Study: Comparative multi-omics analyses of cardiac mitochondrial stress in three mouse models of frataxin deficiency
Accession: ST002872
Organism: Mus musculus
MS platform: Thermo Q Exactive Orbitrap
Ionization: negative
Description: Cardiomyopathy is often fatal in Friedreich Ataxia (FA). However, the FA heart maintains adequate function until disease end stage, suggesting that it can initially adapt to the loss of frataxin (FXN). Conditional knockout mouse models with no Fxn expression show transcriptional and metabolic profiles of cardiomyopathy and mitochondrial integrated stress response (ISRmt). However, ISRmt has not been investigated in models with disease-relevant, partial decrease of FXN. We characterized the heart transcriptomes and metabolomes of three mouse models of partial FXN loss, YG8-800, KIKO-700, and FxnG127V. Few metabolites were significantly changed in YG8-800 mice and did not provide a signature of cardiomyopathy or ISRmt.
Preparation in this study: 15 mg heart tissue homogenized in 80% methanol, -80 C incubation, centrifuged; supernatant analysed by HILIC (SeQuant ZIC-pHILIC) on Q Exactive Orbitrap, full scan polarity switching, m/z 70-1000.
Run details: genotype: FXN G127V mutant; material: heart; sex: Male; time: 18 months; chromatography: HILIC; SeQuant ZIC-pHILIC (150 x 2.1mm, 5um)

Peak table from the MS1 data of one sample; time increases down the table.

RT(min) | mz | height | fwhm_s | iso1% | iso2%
3.81 | 239.067 | 1.4e4 | 42 | - | -
3.81 | 258.984 | 1.2e4 | 9 | - | -
3.81 | 173.035 | 1.1e4 | 13 | - | -
3.81 | 91.029 | 1.0e4 | 11 | - | -
3.84 | 229.035 | 1.2e4 | 17 | - | -
3.86 | 168.914 | 1.3e4 | 82 | - | -
3.86 | 130.060 | 1.3e4 | 31 | - | -
3.86 | 74.962 | 1.3e4 | 60 | - | -
3.88 | 204.924 | 1.4e4 | 42 | - | -
3.88 | 157.014 | 1.3e4 | 60 | - | -
3.88 | 83.014 | 1.3e4 | 9 | - | -
3.88 | 146.036 | 1.2e4 | 7 | - | -
3.88 | 162.982 | 1.2e4 | 9 | - | -
3.90 | 156.049 | 9.7e3 | 12 | - | -
3.92 | 149.061 | 9.7e4 | 42 | - | -
3.92 | 94.925 | 4.2e4 | 111 | - | -
3.92 | 211.072 | 2.3e4 | 24 | - | -
3.92 | 269.212 | 1.1e4 | 19 | - | -
3.95 | 145.999 | 1.4e4 | 8 | - | -
3.95 | 154.037 | 1.1e4 | 31 | - | -
3.97 | 177.032 | 3.0e4 | 339 | - | -
3.97 | 112.988 | 2.9e4 | 105 | - | -
3.97 | 138.039 | 1.3e4 | 59 | - | -
3.99 | 149.989 | 7.9e4 | 39 | - | -
3.99 | 109.001 | 4.3e4 | 44 | - | -
3.99 | 121.041 | 3.6e4 | 82 | - | -
3.99 | 128.030 | 2.3e4 | 120 | - | -
3.99 | 128.031 | 1.8e4 | 5 | - | -
3.99 | 301.056 | 1.7e4 | 193 | - | -
3.99 | 151.008 | 1.5e4 | 40 | - | -
3.99 | 125.061 | 1.3e4 | 66 | - | -
4.01 | 112.023 | 2.1e4 | 28 | - | -
4.01 | 217.035 | 1.5e4 | 94 | - | -
4.01 | 207.030 | 1.4e4 | 32 | - | -
4.01 | 148.970 | 1.3e4 | 88 | - | -
4.01 | 248.079 | 1.3e4 | 17 | - | -
4.01 | 166.062 | 1.2e4 | 35 | - | -
4.01 | 187.015 | 1.2e4 | 21 | - | -
4.01 | 100.012 | 1.1e4 | 25 | - | -
4.01 | 237.098 | 1.1e4 | 17 | - | -
4.01 | 145.025 | 1.1e4 | 21 | - | -
4.04 | 160.999 | 1.4e4 | 32 | - | -
4.04 | 119.976 | 1.4e4 | 16 | - | -
4.04 | 117.075 | 1.3e4 | 15 | - | -
4.06 | 213.067 | 1.3e4 | 12 | - | -
4.08 | 119.025 | 1.8e4 | 84 | - | -
4.08 | 202.108 | 1.4e4 | 24 | - | -
4.08 | 96.987 | 1.3e4 | 61 | - | -
4.10 | 269.249 | 1.4e4 | 112 | - | -
4.12 | 109.006 | 8.9e4 | 5 | - | -
4.12 | 128.038 | 4.4e4 | 5 | - | -
4.12 | 109.009 | 3.7e4 | 17 | - | -
4.12 | 112.056 | 1.9e4 | 81 | - | -
4.12 | 197.057 | 1.8e4 | 200 | - | -
4.12 | 253.093 | 1.2e4 | 37 | - | -
4.15 | 135.056 | 1.5e4 | 174 | - | -
4.15 | 199.134 | 1.4e4 | 32 | - | -
4.15 | 128.018 | 1.3e4 | 32 | - | -
4.15 | 204.924 | 1.3e4 | 25 | - | -
4.15 | 148.023 | 1.2e4 | 20 | - | -
4.15 | 249.061 | 1.1e4 | 24 | - | -
4.17 | 213.044 | 1.5e4 | 19 | - | -
4.17 | 108.997 | 1.4e4 | 110 | - | -
4.17 | 164.046 | 1.4e4 | 64 | - | -
4.17 | 187.061 | 1.3e4 | 37 | - | -
4.17 | 191.021 | 1.2e4 | 25 | - | -
4.17 | 88.012 | 1.1e4 | 9 | - | -
4.19 | 149.988 | 7.3e4 | 48 | - | -
4.19 | 177.048 | 2.1e4 | 85 | - | -
4.19 | 128.040 | 2.0e4 | 78 | - | -
4.19 | 177.905 | 1.7e4 | 94 | - | -
4.19 | 135.003 | 9.8e3 | 11 | - | -
4.21 | 149.989 | 6.7e4 | 13 | - | -
4.21 | 150.044 | 2.9e4 | 29 | - | -
4.21 | 151.021 | 1.5e4 | 43 | - | -
4.21 | 100.985 | 1.3e4 | 49 | - | -
4.21 | 208.054 | 1.2e4 | 12 | - | -
4.24 | 138.031 | 4.9e4 | 65 | - | -
4.24 | 128.031 | 1.7e4 | 21 | - | -
4.26 | 106.041 | 1.5e4 | 104 | - | -
4.26 | 110.044 | 1.4e4 | 44 | - | -
4.28 | 234.098 | 6.7e4 | 36 | - | -
4.28 | 179.902 | 1.2e4 | 17 | - | -
4.28 | 198.077 | 1.1e4 | 16 | - | -
4.30 | 121.944 | 9.6e4 | 126 | - | -
4.30 | 177.034 | 1.8e4 | 148 | - | -
4.30 | 152.884 | 1.4e4 | 32 | - | -
4.32 | 119.039 | 1.8e4 | 27 | - | -
4.32 | 116.043 | 1.0e4 | 12 | - | -
4.35 | 246.057 | 1.4e4 | 33 | - | -
4.35 | 127.997 | 9.8e3 | 12 | - | -
4.37 | 106.981 | 1.2e4 | 28 | - | -
4.37 | 145.999 | 1.1e4 | 28 | - | -
4.39 | 149.946 | 4.0e4 | 85 | - | -
4.39 | 112.023 | 2.5e4 | 17 | - | -
4.39 | 212.056 | 1.3e4 | 23 | - | -
4.39 | 145.025 | 1.1e4 | 9 | - | -
4.39 | 146.036 | 1.1e4 | 15 | - | -
4.41 | 167.021 | 1.3e4 | 16 | - | -
4.44 | 154.025 | 4.0e4 | 51 | - | -
